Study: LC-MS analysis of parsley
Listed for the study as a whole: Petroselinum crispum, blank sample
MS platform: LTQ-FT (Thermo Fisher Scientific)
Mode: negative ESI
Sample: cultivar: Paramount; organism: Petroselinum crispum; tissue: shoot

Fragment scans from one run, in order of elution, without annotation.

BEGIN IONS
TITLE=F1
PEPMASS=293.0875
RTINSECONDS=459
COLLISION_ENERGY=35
100.9930 21
160.9747 68
163.2146 45
172.9263 28
174.9301 23
185.0417 22
191.9900 50
236.0986 51
246.8725 23
249.0106 100
262.9407 24
266.1473 19
275.1023 27
278.1215 30
END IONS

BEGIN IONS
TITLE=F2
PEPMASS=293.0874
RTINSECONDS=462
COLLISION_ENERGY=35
101.0078 23
131.0065 100
160.9195 81
203.1198 18
205.0984 36
218.8744 30
220.9977 41
236.2733 21
247.1705 53
249.0631 70
252.8870 23
263.0899 18
265.1258 31
275.0415 97
END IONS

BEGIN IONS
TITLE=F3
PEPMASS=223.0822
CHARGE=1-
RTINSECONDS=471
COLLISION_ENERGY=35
163.1127 100
END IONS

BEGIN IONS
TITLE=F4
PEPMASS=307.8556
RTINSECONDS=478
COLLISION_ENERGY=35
145.0086 7
163.0605 6
263.8215 100
290.1117 7
END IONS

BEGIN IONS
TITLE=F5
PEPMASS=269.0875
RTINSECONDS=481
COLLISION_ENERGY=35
149.0689 22
150.8933 18
181.1189 8
183.0615 12
197.1715 4
201.0148 18
222.9638 100
225.2022 75
226.0600 8
227.0320 11
241.0799 5
250.2720 4
251.0538 32
END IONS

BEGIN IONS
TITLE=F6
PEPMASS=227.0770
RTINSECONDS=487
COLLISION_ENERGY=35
180.9915 100
183.0510 7
208.9418 36
211.1105 5
END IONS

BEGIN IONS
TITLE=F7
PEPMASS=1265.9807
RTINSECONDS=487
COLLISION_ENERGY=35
1005.8466 16
1105.8256 100
END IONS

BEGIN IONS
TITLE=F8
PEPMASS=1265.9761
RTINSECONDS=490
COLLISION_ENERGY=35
603.8776 12
1005.6265 8
1105.9238 100
END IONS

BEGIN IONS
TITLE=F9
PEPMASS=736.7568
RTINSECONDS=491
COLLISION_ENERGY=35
647.4258 64
674.7598 34
703.3947 100
708.4711 26
713.2424 7
718.3056 22
END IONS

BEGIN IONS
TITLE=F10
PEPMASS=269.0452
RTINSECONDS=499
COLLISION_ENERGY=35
149.0220 27
150.8251 12
181.1865 14
183.0230 13
196.0962 6
197.2465 17
201.1916 17
223.1026 95
224.0686 6
225.1206 100
226.1864 11
227.1400 15
241.1218 6
251.1508 15
END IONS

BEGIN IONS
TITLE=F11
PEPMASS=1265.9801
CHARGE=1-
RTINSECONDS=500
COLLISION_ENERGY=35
542.7312 10
905.5211 16
1005.7311 8
1105.8728 100
END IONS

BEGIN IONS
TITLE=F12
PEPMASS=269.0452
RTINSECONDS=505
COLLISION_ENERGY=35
149.0761 48
151.0119 19
180.9651 5
183.1283 18
197.0195 14
198.1562 4
200.9890 19
223.0190 100
224.9924 99
225.9218 8
227.0795 12
250.8553 17
269.0422 52
END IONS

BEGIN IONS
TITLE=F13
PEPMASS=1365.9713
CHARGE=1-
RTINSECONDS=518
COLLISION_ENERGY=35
1106.2661 32
1205.8840 100
END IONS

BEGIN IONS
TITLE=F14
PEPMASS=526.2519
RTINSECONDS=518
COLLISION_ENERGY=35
380.9536 48
391.8069 32
434.0604 15
435.8679 21
464.1985 38
479.9053 29
481.2535 23
503.8790 31
509.3701 100
END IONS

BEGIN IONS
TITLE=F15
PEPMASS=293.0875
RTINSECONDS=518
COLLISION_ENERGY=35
97.0145 32
131.1021 90
161.0174 100
175.0812 17
186.1410 15
216.9959 18
224.9611 30
236.0045 21
245.7893 17
247.1353 40
251.2367 40
262.7776 29
275.0309 39
278.1929 55
END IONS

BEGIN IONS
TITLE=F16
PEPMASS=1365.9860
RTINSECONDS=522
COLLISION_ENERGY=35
670.1375 7
1006.0730 14
1106.0922 11
1205.7014 100
END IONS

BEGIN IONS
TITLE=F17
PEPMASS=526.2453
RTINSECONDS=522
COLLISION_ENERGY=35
414.7734 17
437.7563 28
438.7952 34
480.7763 83
481.6774 22
482.8334 22
502.9818 100
507.9880 29
END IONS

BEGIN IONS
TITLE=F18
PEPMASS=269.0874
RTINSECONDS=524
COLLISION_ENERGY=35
149.0459 25
150.9486 10
159.0286 4
181.1377 14
201.0531 16
202.2016 4
223.0220 100
225.1148 94
226.1070 11
227.0413 10
251.0065 15
END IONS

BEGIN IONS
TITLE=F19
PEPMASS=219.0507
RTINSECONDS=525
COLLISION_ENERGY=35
74.9471 4
125.1256 7
135.0478 7
146.9738 5
163.0954 10
172.9709 100
173.9904 6
175.0138 71
190.1000 9
190.9886 40
201.0064 29
203.0086 11
END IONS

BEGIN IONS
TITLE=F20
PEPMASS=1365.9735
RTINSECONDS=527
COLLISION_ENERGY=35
1205.6995 100
1206.2999 26
END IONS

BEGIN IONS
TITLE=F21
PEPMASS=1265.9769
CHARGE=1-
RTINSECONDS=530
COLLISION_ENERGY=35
1105.9019 100
END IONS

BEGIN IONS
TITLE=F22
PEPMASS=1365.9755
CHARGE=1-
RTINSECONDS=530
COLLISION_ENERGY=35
1005.7378 11
1105.7377 5
1205.9102 100
END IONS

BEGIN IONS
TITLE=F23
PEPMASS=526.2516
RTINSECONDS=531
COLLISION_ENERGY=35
380.6953 12
464.2468 24
478.0322 10
479.7772 44
482.0732 39
482.6942 72
494.5150 82
502.8799 100
504.1872 35
507.7200 35
511.7440 16
517.0554 87
END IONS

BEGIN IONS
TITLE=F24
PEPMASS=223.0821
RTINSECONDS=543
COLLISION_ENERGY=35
163.0880 100
179.0514 4
END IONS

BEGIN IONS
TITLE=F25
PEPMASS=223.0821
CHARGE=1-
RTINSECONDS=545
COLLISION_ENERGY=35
163.1012 100
END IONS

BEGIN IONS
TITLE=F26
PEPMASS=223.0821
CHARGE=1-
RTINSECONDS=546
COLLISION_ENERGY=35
132.0712 6
164.9926 34
179.0600 100
181.0032 26
183.1226 18
184.1408 4
197.1525 6
206.9670 68
207.9366 6
END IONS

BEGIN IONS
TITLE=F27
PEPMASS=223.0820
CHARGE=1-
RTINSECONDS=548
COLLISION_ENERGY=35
163.0477 100
179.0966 6
END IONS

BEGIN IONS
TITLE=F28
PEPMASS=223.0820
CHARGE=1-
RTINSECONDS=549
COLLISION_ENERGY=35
136.9859 5
151.0140 8
153.1566 12
163.1031 8
165.0209 21
179.0122 100
181.0664 36
183.0193 6
204.9135 7
206.8795 9
END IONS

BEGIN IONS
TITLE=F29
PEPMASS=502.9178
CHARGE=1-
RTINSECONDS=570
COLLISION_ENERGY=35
273.0035 41
274.0138 13
275.0252 34
386.9036 41
388.1300 32
388.9298 100
END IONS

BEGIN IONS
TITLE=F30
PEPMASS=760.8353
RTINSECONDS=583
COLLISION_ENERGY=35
402.9119 5
516.9093 14
532.7861 23
646.6806 100
END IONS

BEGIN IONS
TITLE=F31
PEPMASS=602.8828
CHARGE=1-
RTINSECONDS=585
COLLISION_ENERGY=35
473.2986 5
486.8627 4
488.2933 4
489.0262 9
556.8130 100
559.1409 5
584.8716 6
END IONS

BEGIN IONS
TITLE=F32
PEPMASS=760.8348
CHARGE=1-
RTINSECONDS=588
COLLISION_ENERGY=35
402.9226 6
516.8473 12
532.7809 22
646.6979 100
END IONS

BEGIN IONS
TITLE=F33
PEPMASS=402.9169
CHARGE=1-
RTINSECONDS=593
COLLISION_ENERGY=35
273.0591 4
288.9479 100
END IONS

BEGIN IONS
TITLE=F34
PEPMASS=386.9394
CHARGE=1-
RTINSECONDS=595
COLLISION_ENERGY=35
272.9417 100
END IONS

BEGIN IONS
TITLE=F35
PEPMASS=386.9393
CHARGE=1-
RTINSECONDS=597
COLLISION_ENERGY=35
272.9675 100
END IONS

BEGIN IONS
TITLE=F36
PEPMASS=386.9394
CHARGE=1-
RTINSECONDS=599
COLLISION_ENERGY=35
273.0180 100
END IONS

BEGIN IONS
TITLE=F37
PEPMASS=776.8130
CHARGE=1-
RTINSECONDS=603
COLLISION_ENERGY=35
418.8971 5
532.7750 15
548.7657 12
662.6557 100
END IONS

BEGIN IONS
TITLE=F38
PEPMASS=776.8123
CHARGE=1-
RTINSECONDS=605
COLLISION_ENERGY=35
419.0080 5
532.8663 15
548.8041 12
662.6385 100
END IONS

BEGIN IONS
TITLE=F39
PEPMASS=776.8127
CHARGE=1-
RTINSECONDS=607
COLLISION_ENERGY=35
418.8608 5
532.7957 16
548.7668 12
662.6757 100
END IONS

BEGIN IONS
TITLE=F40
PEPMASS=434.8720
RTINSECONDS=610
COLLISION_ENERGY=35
288.9839 6
304.9863 100
END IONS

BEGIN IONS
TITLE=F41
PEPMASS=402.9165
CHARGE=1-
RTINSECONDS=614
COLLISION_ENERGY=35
275.0308 7
288.9686 100
290.0306 57
290.9752 73
END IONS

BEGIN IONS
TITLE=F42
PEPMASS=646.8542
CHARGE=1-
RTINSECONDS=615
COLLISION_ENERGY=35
288.9759 7
402.9811 11
418.9559 9
516.9455 4
532.8793 100
600.8898 4
END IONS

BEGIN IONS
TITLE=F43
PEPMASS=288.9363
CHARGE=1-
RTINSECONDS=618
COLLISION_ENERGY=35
158.9854 5
160.0511 4
174.9928 100
176.0261 18
243.2046 4
244.8784 19
245.9069 16
END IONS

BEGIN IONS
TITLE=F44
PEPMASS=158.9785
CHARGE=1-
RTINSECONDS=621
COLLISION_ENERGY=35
114.8624 100
130.9339 8
END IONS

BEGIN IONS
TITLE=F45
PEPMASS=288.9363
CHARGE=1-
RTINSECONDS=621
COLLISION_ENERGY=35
160.0292 6
174.9827 100
176.0164 29
243.0009 9
244.1819 6
245.0109 11
245.9777 15
271.0592 6
272.0274 5
END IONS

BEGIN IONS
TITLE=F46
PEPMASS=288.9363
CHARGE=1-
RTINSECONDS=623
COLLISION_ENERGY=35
158.9839 9
174.9129 100
243.1362 6
245.0006 26
END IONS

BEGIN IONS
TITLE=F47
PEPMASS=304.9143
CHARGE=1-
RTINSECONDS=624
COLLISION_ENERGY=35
158.9308 7
174.9661 100
259.1213 7
260.9461 29
287.1079 6
END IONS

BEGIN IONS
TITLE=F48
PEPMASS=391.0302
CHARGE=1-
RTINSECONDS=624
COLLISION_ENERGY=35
130.9263 8
159.0462 20
174.9616 100
261.0524 17
274.9042 7
277.1086 49
345.1301 35
346.8257 14
373.1935 19
END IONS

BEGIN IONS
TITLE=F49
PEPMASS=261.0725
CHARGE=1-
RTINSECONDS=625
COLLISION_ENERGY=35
197.1121 4
215.0134 100
216.9507 4
232.9878 22
END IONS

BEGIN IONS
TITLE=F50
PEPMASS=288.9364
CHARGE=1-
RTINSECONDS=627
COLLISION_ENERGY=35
159.0126 9
174.9493 100
243.1404 8
244.9730 29
END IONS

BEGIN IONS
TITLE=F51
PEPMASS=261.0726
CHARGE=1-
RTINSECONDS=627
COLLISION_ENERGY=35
197.0990 5
215.1139 100
233.0244 24
END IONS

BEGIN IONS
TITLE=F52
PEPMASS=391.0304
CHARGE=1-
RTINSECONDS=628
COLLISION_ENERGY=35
146.9020 5
158.8288 7
160.9073 4
174.9530 100
261.0921 23
277.0215 57
300.9140 4
307.2645 5
345.0282 38
346.9443 10
347.8510 5
373.1487 6
END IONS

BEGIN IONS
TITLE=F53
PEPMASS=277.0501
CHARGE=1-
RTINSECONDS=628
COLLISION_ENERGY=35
147.1106 15
156.9926 23
174.9985 4
182.9159 4
212.9194 5
227.0728 9
229.0705 15
231.0189 100
232.9112 13
249.0779 23
259.0984 11
END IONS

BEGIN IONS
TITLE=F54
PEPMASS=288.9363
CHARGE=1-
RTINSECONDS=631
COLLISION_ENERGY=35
158.9850 10
174.9665 100
243.0948 5
245.0089 26
END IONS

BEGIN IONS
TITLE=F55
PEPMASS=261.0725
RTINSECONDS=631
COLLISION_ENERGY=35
197.0980 4
215.0928 100
233.0405 20
END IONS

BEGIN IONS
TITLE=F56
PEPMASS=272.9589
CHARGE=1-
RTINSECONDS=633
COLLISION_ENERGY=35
159.0509 100
188.9125 8
227.0365 6
228.9543 31
254.9401 7
END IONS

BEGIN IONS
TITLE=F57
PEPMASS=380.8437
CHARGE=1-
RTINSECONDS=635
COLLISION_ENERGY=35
128.9997 100
202.9055 8
215.0621 5
238.9710 4
269.1109 7
297.3476 8
334.3969 6
335.1818 21
363.1589 20
END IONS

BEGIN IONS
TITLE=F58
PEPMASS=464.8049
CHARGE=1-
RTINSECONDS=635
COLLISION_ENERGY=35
296.7139 100
END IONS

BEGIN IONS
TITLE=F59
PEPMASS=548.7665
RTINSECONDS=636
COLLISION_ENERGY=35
296.7686 18
380.4487 85
463.7589 13
464.4743 100
END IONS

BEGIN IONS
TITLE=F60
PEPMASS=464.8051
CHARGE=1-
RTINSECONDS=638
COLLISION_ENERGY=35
296.7258 36
380.4698 100
END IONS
